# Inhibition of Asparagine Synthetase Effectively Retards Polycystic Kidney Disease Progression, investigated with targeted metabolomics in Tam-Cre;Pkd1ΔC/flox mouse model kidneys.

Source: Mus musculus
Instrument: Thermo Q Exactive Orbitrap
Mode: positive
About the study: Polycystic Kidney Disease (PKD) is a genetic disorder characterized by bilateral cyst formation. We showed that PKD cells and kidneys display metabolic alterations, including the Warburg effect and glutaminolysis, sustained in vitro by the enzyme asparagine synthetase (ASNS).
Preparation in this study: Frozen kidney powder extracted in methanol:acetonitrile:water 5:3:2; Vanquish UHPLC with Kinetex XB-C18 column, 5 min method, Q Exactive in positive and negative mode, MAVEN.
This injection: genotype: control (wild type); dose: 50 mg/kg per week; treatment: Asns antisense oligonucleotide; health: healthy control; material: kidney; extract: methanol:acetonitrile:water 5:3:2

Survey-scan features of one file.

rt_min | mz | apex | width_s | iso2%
3.16 | 790.553 | 1.4e5 | 2 | -
3.17 | 97.076 | 1.1e6 | 5 | -
3.17 | 711.505 | 3.7e5 | 2 | -
3.17 | 713.983 | 1.2e5 | 2 | -
3.17 | 87.092 | 1.4e6 | 2 | -
3.17 | 128.118 | 1.1e6 | 8 | -
3.17 | 70.065 | 3.9e5 | 1 | -
3.17 | 125.107 | 1.8e5 | 2 | -
3.18 | 768.538 | 2.1e5 | 2 | -
3.19 | 689.492 | 5.2e5 | 2 | -
3.19 | 691.970 | 1.6e5 | 2 | -
3.19 | 471.366 | 8.9e4 | 3 | -
3.19 | 746.526 | 3.2e5 | 2 | -
3.19 | 749.004 | 9.4e4 | 2 | -
3.19 | 520.023 | 9.2e4 | 2 | -
3.20 | 113.107 | 4.1e5 | 1 | -
3.20 | 139.123 | 9.9e4 | 1 | -
3.20 | 669.957 | 1.2e5 | 2 | -
3.21 | 667.479 | 3.7e5 | 2 | -
3.21 | 724.513 | 3.0e5 | 2 | -
3.21 | 647.944 | 1.3e5 | 2 | -
3.21 | 110.522 | 1.3e5 | 2 | -
3.21 | 170.093 | 1.0e5 | 2 | -
3.21 | 726.991 | 1.0e5 | 2 | -
3.22 | 645.466 | 4.3e5 | 2 | -
3.22 | 702.500 | 2.5e5 | 2 | -
3.23 | 704.978 | 8.5e4 | 2 | -
3.24 | 623.453 | 4.0e5 | 2 | -
3.24 | 625.930 | 9.5e4 | 3 | -
3.24 | 682.964 | 1.0e5 | 2 | -
3.25 | 680.487 | 3.2e5 | 2 | -
3.25 | 603.917 | 1.0e5 | 2 | -
3.25 | 110.020 | 1.4e6 | 14 | -
3.25 | 144.982 | 1.1e6 | 2 | -
3.25 | 601.440 | 3.6e5 | 2 | -
3.26 | 140.082 | 1.7e6 | 5 | -
3.26 | 97.076 | 8.7e5 | 5 | -
3.26 | 658.474 | 2.3e5 | 2 | -
3.26 | 628.195 | 2.2e5 | 2 | 36
3.28 | 579.426 | 3.4e5 | 2 | -
